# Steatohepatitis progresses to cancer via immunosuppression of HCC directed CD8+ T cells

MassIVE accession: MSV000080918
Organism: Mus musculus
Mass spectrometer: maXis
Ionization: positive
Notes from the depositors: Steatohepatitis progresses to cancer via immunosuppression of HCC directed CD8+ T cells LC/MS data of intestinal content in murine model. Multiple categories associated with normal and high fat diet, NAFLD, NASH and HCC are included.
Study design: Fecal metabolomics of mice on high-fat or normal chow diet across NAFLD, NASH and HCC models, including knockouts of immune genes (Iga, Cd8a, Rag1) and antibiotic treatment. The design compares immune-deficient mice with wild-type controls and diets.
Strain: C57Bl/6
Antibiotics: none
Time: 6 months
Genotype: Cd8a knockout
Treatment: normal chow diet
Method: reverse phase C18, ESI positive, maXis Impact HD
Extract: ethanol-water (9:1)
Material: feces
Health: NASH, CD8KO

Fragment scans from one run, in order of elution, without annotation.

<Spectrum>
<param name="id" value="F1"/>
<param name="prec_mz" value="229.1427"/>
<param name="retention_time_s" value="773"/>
<mz>148.092 175.034 186.983 189.111 212.091 213.114 215.083 229.141</mz>
<int>8.8 6.2 6.5 18.8 10.1 8.8 6.8 100.0</int>
</Spectrum>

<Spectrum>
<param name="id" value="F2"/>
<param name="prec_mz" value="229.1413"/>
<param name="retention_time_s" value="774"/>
<mz>119.082 129.066 148.084 171.087 172.083 173.116 186.978 213.092 229.141</mz>
<int>8.6 12.4 10.3 7.9 11.0 6.5 16.6 9.0 100.0</int>
</Spectrum>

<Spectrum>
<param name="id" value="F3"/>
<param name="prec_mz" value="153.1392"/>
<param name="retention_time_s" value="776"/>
<mz>152.080 152.107 152.123 153.072 153.101 153.141</mz>
<int>5.8 7.4 11.2 18.2 7.0 100.0</int>
</Spectrum>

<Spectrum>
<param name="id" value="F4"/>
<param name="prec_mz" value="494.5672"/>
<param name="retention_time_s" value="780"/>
<mz>169.984 187.033 207.118 229.036 245.163 255.102 297.124 299.029 325.136 367.333 453.333 454.340 462.375 475.560 491.424 492.387 492.496 494.567</mz>
<int>1.0 1.6 1.0 0.9 0.9 1.1 1.0 0.9 1.0 1.3 10.3 2.7 0.9 0.9 1.2 1.7 1.3 100.0</int>
</Spectrum>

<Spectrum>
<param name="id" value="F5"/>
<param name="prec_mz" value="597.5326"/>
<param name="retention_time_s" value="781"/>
<mz>85.082 87.041 95.085 109.100 133.098 213.223 218.160 310.342 316.282 504.498 578.469 580.475 594.494 594.592 595.360 595.462 595.507 597.533</mz>
<int>1.5 1.5 2.7 1.6 2.6 1.5 1.5 1.5 2.2 1.6 3.4 1.7 4.6 1.8 1.6 1.7 14.1 100.0</int>
</Spectrum>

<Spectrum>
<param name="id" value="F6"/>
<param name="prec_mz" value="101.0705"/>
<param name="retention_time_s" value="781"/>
<mz>100.074 100.317 101.070</mz>
<int>12.0 2.6 100.0</int>
</Spectrum>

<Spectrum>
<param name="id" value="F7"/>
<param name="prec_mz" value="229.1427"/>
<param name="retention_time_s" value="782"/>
<mz>119.975 124.089 145.949 162.049 189.114 190.082 204.105 212.126 213.130 229.140</mz>
<int>8.8 6.6 7.2 9.4 13.5 8.5 3.8 9.1 7.2 100.0</int>
</Spectrum>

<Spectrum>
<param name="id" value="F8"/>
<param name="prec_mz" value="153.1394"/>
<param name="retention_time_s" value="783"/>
<mz>125.105 153.139</mz>
<int>5.2 100.0</int>
</Spectrum>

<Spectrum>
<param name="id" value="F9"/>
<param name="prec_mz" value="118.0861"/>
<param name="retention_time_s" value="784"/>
<mz>76.933 89.119 94.940 100.074 118.085</mz>
<int>8.2 20.4 10.6 9.4 100.0</int>
</Spectrum>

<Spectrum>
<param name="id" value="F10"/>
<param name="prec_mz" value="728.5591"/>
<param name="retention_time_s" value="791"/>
<mz>135.119 184.074 339.292 340.299 364.266 365.306 390.269 391.284 462.303 587.540 588.549 625.576 681.493 724.519 725.529 725.634 726.542 728.551</mz>
<int>12.8 100.0 43.3 11.2 14.9 23.2 24.0 17.8 22.7 26.7 7.8 8.1 8.3 8.1 19.4 8.4 10.9 55.4</int>
</Spectrum>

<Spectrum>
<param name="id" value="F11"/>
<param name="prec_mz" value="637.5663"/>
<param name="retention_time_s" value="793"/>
<mz>293.268 310.309 326.959 327.343 339.288 341.357 356.299 382.311 399.333 475.440 616.005 619.596 634.428 634.496 635.492 635.547 635.631 637.558</mz>
<int>9.9 36.6 10.2 23.5 13.1 10.5 17.7 32.8 14.8 9.9 12.2 16.0 10.5 23.0 27.0 61.3 13.4 100.0</int>
</Spectrum>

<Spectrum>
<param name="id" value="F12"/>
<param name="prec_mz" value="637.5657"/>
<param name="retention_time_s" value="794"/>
<mz>93.060 173.127 227.144 259.204 295.288 310.311 311.279 327.343 337.256 367.291 367.336 396.391 399.331 400.335 619.608 635.360 635.547 637.567</mz>
<int>7.5 5.7 5.4 5.7 5.5 27.4 5.4 21.1 7.0 6.4 11.6 6.6 6.8 5.5 7.5 7.5 28.3 100.0</int>
</Spectrum>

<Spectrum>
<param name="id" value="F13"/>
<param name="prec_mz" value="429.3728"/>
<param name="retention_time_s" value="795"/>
<mz>86.096 139.075 139.101 140.083 146.095 149.136 160.116 165.092 177.094 191.107 219.135 229.058 257.187 279.264 345.305 426.384 427.302 429.376</mz>
<int>6.1 7.6 5.9 6.1 8.5 6.6 8.7 31.7 12.1 7.8 10.4 5.9 6.6 7.3 6.4 6.6 9.5 100.0</int>
</Spectrum>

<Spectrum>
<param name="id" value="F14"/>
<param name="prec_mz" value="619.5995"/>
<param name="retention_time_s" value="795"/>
<mz>93.070 107.085 113.136 120.086 151.147 169.102 184.060 247.253 253.278 337.277 573.522 574.528 601.507 616.487 616.583 617.484 617.528 619.606</mz>
<int>9.7 7.9 11.1 10.9 8.5 8.5 8.2 9.4 12.6 13.2 9.1 9.4 9.7 21.7 13.8 33.4 19.1 100.0</int>
</Spectrum>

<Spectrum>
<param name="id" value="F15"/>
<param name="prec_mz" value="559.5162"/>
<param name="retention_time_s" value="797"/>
<mz>239.242 264.268 266.285 282.278 284.294 285.296 294.151 353.359 520.511 538.512 539.539 544.510 556.461 556.493 556.533 557.387 557.535 559.516</mz>
<int>2.3 7.4 5.4 4.6 2.1 2.9 2.0 2.2 2.3 7.6 3.5 5.5 2.8 2.2 13.8 2.1 14.0 100.0</int>
</Spectrum>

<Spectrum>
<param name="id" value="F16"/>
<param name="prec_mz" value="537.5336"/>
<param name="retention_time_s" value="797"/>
<mz>230.161 252.273 262.255 264.269 266.247 282.278 282.329 283.285 298.281 299.309 300.313 310.316 311.310 327.338 518.489 519.499 535.316 537.534</mz>
<int>6.4 6.4 12.0 34.9 6.2 32.4 6.5 10.4 6.1 39.7 6.4 14.6 7.8 30.0 15.7 7.9 6.5 100.0</int>
</Spectrum>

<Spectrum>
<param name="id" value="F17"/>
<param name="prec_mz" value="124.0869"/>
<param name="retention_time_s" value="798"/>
<mz>83.055 124.087</mz>
<int>1.7 100.0</int>
</Spectrum>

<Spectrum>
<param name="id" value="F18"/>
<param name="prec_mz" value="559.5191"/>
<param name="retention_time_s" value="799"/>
<mz>176.131 264.269 265.280 266.294 282.274 284.298 300.288 435.286 436.091 469.419 477.403 538.524 544.501 556.531 557.450 557.498 557.537 559.518</mz>
<int>1.8 4.3 2.3 2.4 2.2 3.9 2.0 2.0 1.9 2.5 2.5 6.5 4.2 8.8 2.0 3.0 7.6 100.0</int>
</Spectrum>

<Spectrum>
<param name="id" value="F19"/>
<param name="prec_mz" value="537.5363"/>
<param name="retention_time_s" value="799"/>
<mz>135.116 262.247 263.259 264.268 282.279 283.281 298.269 299.303 300.312 310.314 311.310 313.261 327.339 518.496 519.497 534.462 535.412 537.541</mz>
<int>6.3 7.1 6.1 8.5 27.6 8.5 6.1 29.8 6.7 16.6 11.0 6.1 28.4 18.2 13.4 6.9 8.1 100.0</int>
</Spectrum>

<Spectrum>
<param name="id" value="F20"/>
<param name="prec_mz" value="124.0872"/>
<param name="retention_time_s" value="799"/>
<mz>123.091 123.742 124.041 124.087</mz>
<int>18.7 2.1 15.9 100.0</int>
</Spectrum>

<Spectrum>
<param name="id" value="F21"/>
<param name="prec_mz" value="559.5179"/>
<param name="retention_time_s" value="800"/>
<mz>121.098 253.273 264.238 264.271 265.267 266.284 322.144 341.299 350.877 538.520 539.529 544.506 546.534 556.448 556.526 557.494 557.534 559.518</mz>
<int>2.2 2.3 2.9 6.6 3.8 2.5 2.9 2.1 2.7 9.5 6.0 7.3 2.5 2.4 13.0 5.2 3.4 100.0</int>
</Spectrum>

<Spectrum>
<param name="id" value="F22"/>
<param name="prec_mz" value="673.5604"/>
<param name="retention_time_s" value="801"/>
<mz>135.115 233.227 240.251 259.225 347.267 369.257 413.351 429.399 449.327 534.520 576.292 615.908 670.430 670.502 670.595 671.513 671.613 673.562</mz>
<int>1.2 1.2 2.0 1.2 1.3 1.4 1.3 1.2 1.4 2.0 1.8 1.6 1.2 4.9 3.6 6.6 1.5 100.0</int>
</Spectrum>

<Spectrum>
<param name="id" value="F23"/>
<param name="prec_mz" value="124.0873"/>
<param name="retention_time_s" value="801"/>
<mz>122.831 123.088 124.041 124.088 124.120</mz>
<int>1.4 3.9 17.6 100.0 1.4</int>
</Spectrum>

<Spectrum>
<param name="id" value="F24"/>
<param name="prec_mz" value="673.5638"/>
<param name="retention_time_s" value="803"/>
<mz>101.068 117.094 124.086 132.102 157.104 202.119 281.247 285.228 323.271 413.259 670.451 670.517 670.583 670.620 670.661 671.438 671.527 673.564</mz>
<int>2.1 1.7 1.9 3.4 1.7 1.7 2.2 1.7 1.8 1.7 3.0 3.8 2.4 3.7 1.9 1.9 9.9 100.0</int>
</Spectrum>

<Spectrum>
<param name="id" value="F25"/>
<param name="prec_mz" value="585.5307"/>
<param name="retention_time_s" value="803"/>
<mz>97.925 224.202 264.264 277.230 282.280 339.339 353.353 354.938 392.220 417.384 517.692 564.550 565.294 582.479 582.536 583.463 583.535 585.532</mz>
<int>1.9 2.0 1.9 2.1 2.2 3.4 2.0 2.3 1.9 1.9 2.3 2.2 2.7 2.7 6.3 2.0 2.6 100.0</int>
</Spectrum>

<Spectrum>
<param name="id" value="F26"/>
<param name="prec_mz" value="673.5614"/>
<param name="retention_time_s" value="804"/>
<mz>259.314 280.275 289.097 312.212 447.272 496.317 537.524 604.223 642.442 657.335 661.865 670.053 670.441 670.534 670.592 671.519 671.625 673.562</mz>
<int>2.1 1.8 2.4 2.0 1.9 2.1 1.8 2.0 2.0 2.1 2.0 1.9 2.1 6.0 4.3 13.6 2.4 100.0</int>
</Spectrum>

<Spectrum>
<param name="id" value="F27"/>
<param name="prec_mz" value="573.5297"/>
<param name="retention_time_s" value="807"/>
<mz>95.084 193.200 240.262 266.286 284.297 285.301 299.317 302.314 334.244 529.487 534.518 535.521 552.532 553.541 570.540 571.435 571.535 573.531</mz>
<int>1.3 1.2 1.3 4.2 8.3 2.0 1.3 1.7 1.5 1.3 1.5 3.2 10.2 4.2 13.2 1.6 13.2 100.0</int>
</Spectrum>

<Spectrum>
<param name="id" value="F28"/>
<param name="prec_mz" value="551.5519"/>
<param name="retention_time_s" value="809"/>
<mz>86.098 137.130 217.192 264.269 296.272 296.300 297.299 313.321 314.329 324.334 341.354 342.356 472.784 503.475 548.393 549.457 549.543 551.552</mz>
<int>7.2 2.2 2.5 2.3 2.9 15.4 5.7 44.2 12.9 19.3 31.6 12.7 3.0 3.2 2.5 2.6 2.7 100.0</int>
</Spectrum>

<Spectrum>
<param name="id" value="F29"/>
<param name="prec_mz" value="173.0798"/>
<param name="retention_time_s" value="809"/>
<mz>130.062 173.079</mz>
<int>7.3 100.0</int>
</Spectrum>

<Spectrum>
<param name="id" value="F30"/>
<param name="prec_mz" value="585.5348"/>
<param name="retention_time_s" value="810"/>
<mz>83.086 121.100 123.117 221.096 292.302 296.297 298.325 308.300 313.219 325.319 336.305 336.327 564.535 582.536 582.870 583.505 583.548 585.535</mz>
<int>2.0 2.3 2.1 2.2 1.8 1.8 2.3 1.9 1.9 3.8 1.9 3.5 2.7 3.8 2.0 3.1 2.9 100.0</int>
</Spectrum>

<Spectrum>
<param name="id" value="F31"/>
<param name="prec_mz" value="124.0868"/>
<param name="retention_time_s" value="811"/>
<mz>107.065 124.087</mz>
<int>2.9 100.0</int>
</Spectrum>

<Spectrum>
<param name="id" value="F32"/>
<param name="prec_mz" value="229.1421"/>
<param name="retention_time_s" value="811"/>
<mz>130.119 142.992 145.962 148.957 163.968 172.086 185.112 190.092 204.102 211.139 229.144</mz>
<int>4.4 19.6 7.0 7.0 9.2 8.1 10.3 4.4 9.2 18.8 100.0</int>
</Spectrum>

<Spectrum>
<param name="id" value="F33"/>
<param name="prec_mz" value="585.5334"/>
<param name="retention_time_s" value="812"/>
<mz>126.080 166.008 264.264 273.253 282.280 283.288 308.298 325.327 339.286 452.351 453.371 477.213 518.357 560.429 580.119 582.553 583.547 585.531</mz>
<int>3.7 2.4 3.4 2.3 3.5 2.7 2.4 3.7 2.4 2.5 5.4 2.8 2.4 2.4 2.9 2.7 6.6 100.0</int>
</Spectrum>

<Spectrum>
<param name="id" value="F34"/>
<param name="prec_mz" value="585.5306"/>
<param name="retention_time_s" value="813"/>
<mz>134.103 148.984 200.902 237.227 239.146 279.176 292.263 335.309 353.351 402.395 448.305 582.278 582.425 582.535 583.387 583.469 583.544 585.536</mz>
<int>3.1 4.1 3.1 3.1 6.2 3.5 3.1 3.5 7.7 3.5 5.9 3.6 3.5 5.4 3.4 3.7 4.9 100.0</int>
</Spectrum>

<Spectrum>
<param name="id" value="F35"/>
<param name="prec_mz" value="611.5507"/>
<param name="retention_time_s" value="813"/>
<mz>133.098 182.125 204.107 223.211 233.182 262.248 263.161 264.273 269.170 290.251 329.248 377.334 511.410 538.490 609.344 609.485 609.781 611.551</mz>
<int>4.2 4.2 4.8 4.0 4.2 4.3 4.3 7.2 3.9 6.4 4.0 4.2 5.1 4.3 4.6 18.7 4.5 100.0</int>
</Spectrum>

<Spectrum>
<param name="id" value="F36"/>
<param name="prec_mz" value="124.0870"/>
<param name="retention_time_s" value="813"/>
<mz>83.056 124.087</mz>
<int>2.5 100.0</int>
</Spectrum>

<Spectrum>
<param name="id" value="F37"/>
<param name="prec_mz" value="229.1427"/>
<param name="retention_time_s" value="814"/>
<mz>119.972 163.968 186.978 189.111 229.141</mz>
<int>12.1 5.9 6.2 6.2 100.0</int>
</Spectrum>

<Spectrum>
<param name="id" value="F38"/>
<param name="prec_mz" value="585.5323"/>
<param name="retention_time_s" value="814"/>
<mz>211.172 231.173 264.269 300.299 319.271 334.177 336.328 353.357 354.355 416.269 476.304 512.268 550.672 572.098 581.571 582.547 583.526 585.535</mz>
<int>4.4 4.3 4.2 3.3 3.5 3.9 3.6 6.1 5.0 3.6 3.2 3.6 3.9 4.2 3.8 9.1 3.8 100.0</int>
</Spectrum>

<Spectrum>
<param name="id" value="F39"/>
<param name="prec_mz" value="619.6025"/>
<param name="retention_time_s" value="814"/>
<mz>81.069 97.103 184.985 204.950 205.988 264.267 291.297 305.872 364.254 476.286 505.335 525.843 608.367 616.533 616.598 617.476 617.575 619.601</mz>
<int>30.8 10.1 12.3 13.0 10.5 10.1 10.9 12.3 10.5 10.1 13.8 11.6 11.2 16.3 12.7 14.1 15.2 100.0</int>
</Spectrum>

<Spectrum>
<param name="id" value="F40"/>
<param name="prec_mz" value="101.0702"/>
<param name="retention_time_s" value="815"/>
<mz>100.062 100.094 101.070 101.150</mz>
<int>6.5 9.7 100.0 3.7</int>
</Spectrum>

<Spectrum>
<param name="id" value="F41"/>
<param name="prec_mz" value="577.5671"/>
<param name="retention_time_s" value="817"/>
<mz>86.097 296.295 313.328 322.313 324.329 339.338 340.339 341.354 342.358 367.365 368.378 562.534 574.535 575.349 575.410 575.464 575.533 577.568</mz>
<int>3.1 2.8 5.1 8.6 6.3 28.8 7.1 24.4 9.4 2.9 2.4 1.9 16.8 2.4 3.1 3.5 7.3 100.0</int>
</Spectrum>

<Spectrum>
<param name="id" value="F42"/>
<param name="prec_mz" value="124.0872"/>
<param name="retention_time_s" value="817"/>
<mz>123.094 123.903 124.040 124.087</mz>
<int>13.0 2.2 20.5 100.0</int>
</Spectrum>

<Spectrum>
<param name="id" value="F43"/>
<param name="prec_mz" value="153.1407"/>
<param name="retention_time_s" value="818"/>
<mz>112.111 123.084 124.837 153.139</mz>
<int>7.6 3.8 11.4 100.0</int>
</Spectrum>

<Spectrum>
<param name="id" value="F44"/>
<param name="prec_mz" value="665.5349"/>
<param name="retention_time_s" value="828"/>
<mz>97.076 162.991 190.066 254.166 386.310 408.047 571.528 650.626 661.237 661.532 662.522 662.615 663.339 663.445 663.502 663.591 663.928 665.532</mz>
<int>4.1 3.6 4.4 3.9 3.5 4.1 3.5 6.6 4.6 6.2 8.5 4.2 3.9 9.0 4.4 7.5 3.6 100.0</int>
</Spectrum>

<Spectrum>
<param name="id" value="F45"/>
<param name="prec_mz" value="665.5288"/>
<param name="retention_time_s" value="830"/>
<mz>100.105 101.041 152.142 182.050 189.172 296.153 330.265 337.240 344.361 346.175 397.273 456.751 523.470 662.464 662.557 663.437 663.553 665.531</mz>
<int>3.9 3.0 3.4 5.9 4.0 3.6 3.1 3.1 3.8 3.3 3.5 3.6 3.1 3.4 5.4 12.1 11.0 100.0</int>
</Spectrum>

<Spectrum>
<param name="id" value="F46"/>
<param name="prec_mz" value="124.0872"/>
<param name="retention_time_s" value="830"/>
<mz>98.962 124.088</mz>
<int>2.2 100.0</int>
</Spectrum>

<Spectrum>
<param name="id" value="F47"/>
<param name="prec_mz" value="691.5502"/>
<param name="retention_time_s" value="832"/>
<mz>102.072 115.052 200.141 326.339 353.269 393.297 400.266 415.299 460.204 578.698 676.000 687.578 688.559 688.607 689.363 689.533 689.621 691.549</mz>
<int>1.0 0.9 0.9 0.9 2.3 0.8 0.9 1.1 0.9 1.0 0.8 0.9 3.1 0.9 1.1 1.5 1.1 100.0</int>
</Spectrum>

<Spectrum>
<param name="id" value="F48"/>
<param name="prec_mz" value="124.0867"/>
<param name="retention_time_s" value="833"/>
<mz>84.079 124.086</mz>
<int>2.6 100.0</int>
</Spectrum>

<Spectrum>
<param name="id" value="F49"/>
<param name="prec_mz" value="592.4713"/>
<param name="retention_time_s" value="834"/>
<mz>132.906 174.093 188.109 202.129 217.145 264.271 287.333 367.367 532.415 548.409 576.441 577.443 589.385 589.435 589.581 590.387 590.474 592.474</mz>
<int>3.6 4.6 5.7 7.7 9.2 5.2 3.4 5.8 4.4 5.0 25.6 18.5 6.2 3.8 5.2 3.9 9.5 100.0</int>
</Spectrum>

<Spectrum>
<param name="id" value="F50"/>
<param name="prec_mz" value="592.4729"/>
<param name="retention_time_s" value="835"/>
<mz>159.118 188.114 202.127 212.098 264.272 548.416 549.417 549.548 575.537 576.440 576.567 577.451 578.466 589.455 589.493 589.557 590.473 592.475</mz>
<int>2.2 2.7 5.4 2.1 2.0 2.1 2.1 2.0 2.1 22.1 4.0 7.2 3.5 3.0 2.2 6.4 12.9 100.0</int>
</Spectrum>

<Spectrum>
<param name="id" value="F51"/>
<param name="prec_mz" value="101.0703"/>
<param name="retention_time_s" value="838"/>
<mz>99.005 101.069</mz>
<int>10.2 100.0</int>
</Spectrum>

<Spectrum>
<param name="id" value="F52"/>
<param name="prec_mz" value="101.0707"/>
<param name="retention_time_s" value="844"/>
<mz>100.076 101.070</mz>
<int>4.9 100.0</int>
</Spectrum>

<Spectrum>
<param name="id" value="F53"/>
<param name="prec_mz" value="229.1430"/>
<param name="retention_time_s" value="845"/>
<mz>93.056 95.057 121.976 149.075 160.999 162.038 163.966 186.993 188.983 189.082 189.107 229.142</mz>
<int>7.0 4.5 7.9 3.6 5.8 9.4 9.1 11.8 4.2 6.4 19.1 100.0</int>
</Spectrum>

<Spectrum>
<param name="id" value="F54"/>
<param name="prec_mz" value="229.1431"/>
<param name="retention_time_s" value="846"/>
<mz>131.061 134.963 145.950 181.978 186.954 188.933 190.094 211.125 229.143</mz>
<int>12.6 6.9 18.4 7.9 5.4 8.3 6.1 9.7 100.0</int>
</Spectrum>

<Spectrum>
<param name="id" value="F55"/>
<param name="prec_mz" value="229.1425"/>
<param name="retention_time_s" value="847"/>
<mz>119.976 129.971 130.088 163.967 175.079 189.119 229.142</mz>
<int>7.8 7.5 5.0 8.1 4.4 5.0 100.0</int>
</Spectrum>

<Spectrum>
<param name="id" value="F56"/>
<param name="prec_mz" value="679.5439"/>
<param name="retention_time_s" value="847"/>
<mz>143.085 186.125 255.131 293.187 297.836 328.252 349.277 353.264 403.272 520.421 537.485 577.587 584.906 635.423 675.969 677.414 677.596 679.547</mz>
<int>2.2 2.5 2.8 3.2 2.9 2.2 2.6 2.9 3.8 2.4 2.8 3.4 2.3 2.8 2.5 2.6 4.6 100.0</int>
</Spectrum>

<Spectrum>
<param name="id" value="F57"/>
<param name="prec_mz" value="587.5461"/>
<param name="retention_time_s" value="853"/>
<mz>186.089 233.113 237.213 243.208 263.176 307.103 307.287 336.317 487.433 554.100 560.393 570.484 571.530 584.514 584.561 585.479 585.619 587.547</mz>
<int>2.0 1.5 1.4 1.8 1.7 1.4 2.2 1.8 2.3 2.5 2.0 2.6 2.2 3.1 4.8 5.5 2.6 100.0</int>
</Spectrum>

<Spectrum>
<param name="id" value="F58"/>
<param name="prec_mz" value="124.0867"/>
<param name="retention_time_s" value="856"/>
<mz>108.083 124.087</mz>
<int>2.6 100.0</int>
</Spectrum>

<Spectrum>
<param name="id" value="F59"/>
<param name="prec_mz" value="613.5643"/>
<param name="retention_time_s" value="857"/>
<mz>147.066 151.112 163.116 249.065 268.204 335.862 348.292 356.039 403.362 434.264 459.434 513.456 520.432 566.578 572.403 610.518 611.457 613.562</mz>
<int>1.6 1.9 2.4 1.7 1.8 1.9 1.6 1.5 2.0 2.1 1.8 1.6 1.5 1.5 1.9 1.6 1.5 100.0</int>
</Spectrum>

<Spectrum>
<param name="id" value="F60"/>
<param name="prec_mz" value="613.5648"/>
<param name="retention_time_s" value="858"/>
<mz>87.044 151.143 175.142 177.058 305.247 327.341 339.284 363.233 405.383 508.405 511.286 568.467 569.487 606.530 610.348 611.495 611.585 613.564</mz>
<int>1.8 1.6 2.6 1.8 2.3 1.7 1.8 1.7 2.4 2.4 2.1 1.8 1.9 1.7 3.9 2.9 3.1 100.0</int>
</Spectrum>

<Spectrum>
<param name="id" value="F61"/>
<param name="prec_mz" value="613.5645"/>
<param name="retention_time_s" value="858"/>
<mz>125.096 135.113 219.174 309.283 348.259 502.456 542.235 554.873 566.558 571.505 576.555 581.161 599.565 611.310 611.572 611.661 611.750 613.562</mz>
<int>2.9 2.1 2.2 2.8 2.5 2.1 2.8 2.2 2.9 2.9 3.4 2.9 2.6 2.7 4.2 2.6 3.9 100.0</int>
</Spectrum>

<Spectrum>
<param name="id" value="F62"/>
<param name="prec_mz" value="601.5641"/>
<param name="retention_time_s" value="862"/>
<mz>87.044 324.329 343.306 368.284 411.385 461.305 486.696 500.411 542.496 547.305 558.463 577.894 585.313 597.517 598.529 599.455 599.539 601.563</mz>
<int>1.4 1.2 1.1 1.2 2.1 1.1 2.0 1.1 1.0 1.2 1.2 1.7 1.2 1.4 8.8 2.2 7.0 100.0</int>
</Spectrum>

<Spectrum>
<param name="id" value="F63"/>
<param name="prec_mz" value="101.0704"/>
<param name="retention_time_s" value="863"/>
<mz>100.650 100.947 101.071 101.270</mz>
<int>5.4 5.8 100.0 3.9</int>
</Spectrum>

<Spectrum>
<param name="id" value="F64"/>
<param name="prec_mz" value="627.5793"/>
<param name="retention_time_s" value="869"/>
<mz>81.071 147.115 172.130 301.060 317.074 341.346 359.029 375.288 538.095 555.593 624.518 624.651 625.346 625.391 625.519 625.605 625.912 627.581</mz>
<int>1.7 1.1 1.1 1.1 1.4 1.6 1.4 1.1 1.4 1.3 1.0 1.5 1.9 1.7 1.3 1.7 1.4 100.0</int>
</Spectrum>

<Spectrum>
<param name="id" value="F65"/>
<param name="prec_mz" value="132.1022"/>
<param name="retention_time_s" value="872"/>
<mz>86.096 121.967 132.104</mz>
<int>57.6 15.8 100.0</int>
</Spectrum>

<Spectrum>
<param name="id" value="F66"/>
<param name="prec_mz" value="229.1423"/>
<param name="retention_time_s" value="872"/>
<mz>91.978 119.973 123.084 146.957 147.076 175.107 186.985 229.141</mz>
<int>13.4 18.2 5.5 9.1 6.3 12.6 12.6 100.0</int>
</Spectrum>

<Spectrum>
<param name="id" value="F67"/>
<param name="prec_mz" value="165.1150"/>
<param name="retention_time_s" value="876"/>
<mz>83.057 108.080 120.075 120.972 124.088 125.076 125.088 126.104 148.060 148.090 149.089 149.106 150.098 165.114</mz>
<int>7.4 7.6 3.4 5.4 21.9 7.1 9.4 4.4 6.2 29.1 5.7 4.4 6.2 100.0</int>
</Spectrum>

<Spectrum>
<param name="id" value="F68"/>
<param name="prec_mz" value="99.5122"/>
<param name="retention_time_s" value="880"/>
<mz>78.995 83.058 87.868 88.003 89.000 97.009 98.008</mz>
<int>14.0 14.0 8.3 54.3 13.7 100.0 41.4</int>
</Spectrum>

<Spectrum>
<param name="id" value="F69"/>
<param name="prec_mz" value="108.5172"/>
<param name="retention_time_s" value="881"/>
<mz>74.911 77.998 87.002 90.935 94.011 96.006 97.011 97.948 98.012 98.950 99.945 106.015</mz>
<int>19.3 22.9 98.6 18.6 22.9 21.4 42.8 42.1 100.0 17.1 18.6 40.0</int>
</Spectrum>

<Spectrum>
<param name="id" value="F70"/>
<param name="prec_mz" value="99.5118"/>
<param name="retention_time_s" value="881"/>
<mz>78.997 87.004 88.003 89.001 90.945 92.943 93.003 96.011 97.008 97.074 98.007</mz>
<int>7.9 13.7 46.0 14.5 5.1 2.9 7.3 6.2 100.0 2.9 10.8</int>
</Spectrum>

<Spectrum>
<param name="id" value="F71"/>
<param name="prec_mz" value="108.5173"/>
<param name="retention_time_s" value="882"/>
<mz>77.996 86.006 86.970 87.005 88.007 95.010 95.029 96.011 96.989 98.011 99.031 99.945 100.011 105.011 106.014</mz>
<int>15.8 16.2 14.9 100.0 21.2 24.8 14.0 34.7 10.4 66.2 16.2 7.2 22.1 10.8 13.5</int>
</Spectrum>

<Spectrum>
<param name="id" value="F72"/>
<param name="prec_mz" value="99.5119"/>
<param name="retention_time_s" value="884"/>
<mz>79.000 87.002 88.003 88.023 92.946 96.008 97.008 98.006</mz>
<int>5.8 23.1 45.1 10.0 10.2 25.4 100.0 10.8</int>
</Spectrum>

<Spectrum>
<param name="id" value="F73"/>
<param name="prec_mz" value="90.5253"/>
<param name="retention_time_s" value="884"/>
<mz>78.001 78.998 79.017 82.011 87.003 88.004 88.022 89.002 89.024</mz>
<int>4.9 5.4 15.2 5.6 100.0 26.8 43.9 5.6 3.0</int>
</Spectrum>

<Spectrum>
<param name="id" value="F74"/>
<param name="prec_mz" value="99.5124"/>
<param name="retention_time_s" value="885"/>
<mz>77.998 79.000 79.018 83.996 84.995 87.004 88.003 88.021 89.000 92.947 96.008 97.009 97.027 97.982</mz>
<int>16.4 7.3 5.7 5.7 6.7 51.1 41.2 16.8 4.2 6.3 23.6 100.0 16.0 4.2</int>
</Spectrum>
